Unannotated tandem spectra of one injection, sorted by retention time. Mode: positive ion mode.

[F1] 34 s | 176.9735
strong (>30%): 119.0477 176.9736 125.0021 150.0184 146.9592
medium (5-30%): 115.0027 128.9476 129.9477 135.9445 159.1193

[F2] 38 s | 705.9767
strong (>30%): 644.0102 602.0263 705.9826
medium (5-30%): 582.0173 453.9818 646.0190 688.5630 538.0296 573.9432 227.0583

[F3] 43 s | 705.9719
strong (>30%): 644.0117 705.9740
medium (5-30%): 602.0173 645.0204 622.0220 298.1254 603.0347 597.9653 425.8521 634.1649

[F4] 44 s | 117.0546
strong (>30%): 97.0053 117.0553

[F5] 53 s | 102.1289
strong (>30%): 102.1270
medium (5-30%): 88.0226 97.0268 100.0061

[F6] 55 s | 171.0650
strong (>30%): 171.0626
medium (5-30%): 167.0124 102.9713 125.9861 88.9482 134.0177 150.0115

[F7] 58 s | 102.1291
strong (>30%): 102.1273 88.0221
medium (5-30%): 97.0284 85.5199

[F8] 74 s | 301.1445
strong (>30%): 301.1402
medium (5-30%): 299.1896 212.9493 89.0613 223.0022 153.9505 193.9829 294.9070 154.9429 246.2345

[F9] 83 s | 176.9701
strong (>30%): 176.9687 135.1175 119.0532 174.9820 112.0781 158.9495 166.9893 149.0163 150.0124 167.0151

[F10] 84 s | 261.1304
strong (>30%): 261.1330
medium (5-30%): 206.9148 220.1072 166.9167 229.1237

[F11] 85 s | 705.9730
strong (>30%): 644.0073
medium (5-30%): 685.9825 602.0352 406.0304 510.1069 573.7544 602.4881 622.0262 645.0161 613.9703

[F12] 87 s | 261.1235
strong (>30%): 236.9111 244.0642 238.9789 164.9344 123.0815 156.9919 159.1169 200.2062 233.0696 198.9507

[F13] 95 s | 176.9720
strong (>30%): 119.0494 125.0057
medium (5-30%): 149.0114 146.9626

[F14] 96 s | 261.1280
strong (>30%): 259.1221 238.0502 234.9621 219.9556 163.0194 172.0880 251.0708

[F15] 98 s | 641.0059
strong (>30%): 602.0253 641.0024 165.0003 248.9851 409.1335 268.9233 288.9351
medium (5-30%): 243.9500 378.9335 622.0369

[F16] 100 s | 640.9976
strong (>30%): 640.9952 602.0132 246.9181 560.7853
medium (5-30%): 550.1771 322.9232 361.8245 522.0130 475.0380 310.9649

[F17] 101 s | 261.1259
strong (>30%): 194.9371 149.0190 208.0542 200.1987 211.0411 178.1735 246.0583 132.9583 158.9804 236.9201

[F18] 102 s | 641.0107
strong (>30%): 602.0203 574.3212 573.4435 336.8950
medium (5-30%): 310.9387 622.7545 329.9525 167.9919 543.9622 619.3185

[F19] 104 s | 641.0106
strong (>30%): 562.0142 406.2374 227.9251 286.0845 551.9638 262.9373 431.8166 606.7525 186.9795 275.9514

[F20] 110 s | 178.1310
strong (>30%): 119.0494
medium (5-30%): 91.0557 134.0961 175.0267 174.9830 128.9478 164.0451 158.9437

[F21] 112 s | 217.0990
strong (>30%): 215.0904 193.9431 173.0824 128.9856 156.9720
medium (5-30%): 206.9873 152.9868

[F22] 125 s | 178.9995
strong (>30%): 119.0451 150.9133 176.9639 151.0200 155.9742 140.9883 121.0486 110.9724 136.0330
medium (5-30%): 133.0647

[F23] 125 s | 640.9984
strong (>30%): 617.9715 603.0280 290.0085 602.0236 183.9343 637.7335 419.8102 307.9530 418.3771 499.9946

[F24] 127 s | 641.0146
strong (>30%): 602.0149 464.6773 286.9484 381.3343 601.1091 482.4188 516.4504 541.9955 543.3058 250.9065

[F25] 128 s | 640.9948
strong (>30%): 602.0189 562.0186 637.9647 447.1512 464.8345 543.5964 438.9246 485.3986 248.0068 486.8057

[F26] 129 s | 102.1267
strong (>30%): 102.1273
medium (5-30%): 88.0243 98.5298 99.5311

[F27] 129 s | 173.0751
strong (>30%): 173.0788
medium (5-30%): 149.9409 84.9621 150.0112 167.9527 149.9835

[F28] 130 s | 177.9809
strong (>30%): 119.0486 142.0579 89.0583 84.9582 146.9557 120.9797 160.9660 138.9974
medium (5-30%): 172.9539

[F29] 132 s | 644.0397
strong (>30%): 641.0068 641.5023 602.0188 640.0269 307.9445 414.7533 247.9409 637.9763 622.0178
medium (5-30%): 395.9629

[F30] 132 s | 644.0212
strong (>30%): 602.0185 641.0146 641.5094 603.0466
medium (5-30%): 297.9936 409.0905 435.1614 560.1160 613.8642 430.9930

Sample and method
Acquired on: maXis
Study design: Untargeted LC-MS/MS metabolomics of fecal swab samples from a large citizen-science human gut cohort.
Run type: blank
Title: AmericanGut3K dataset
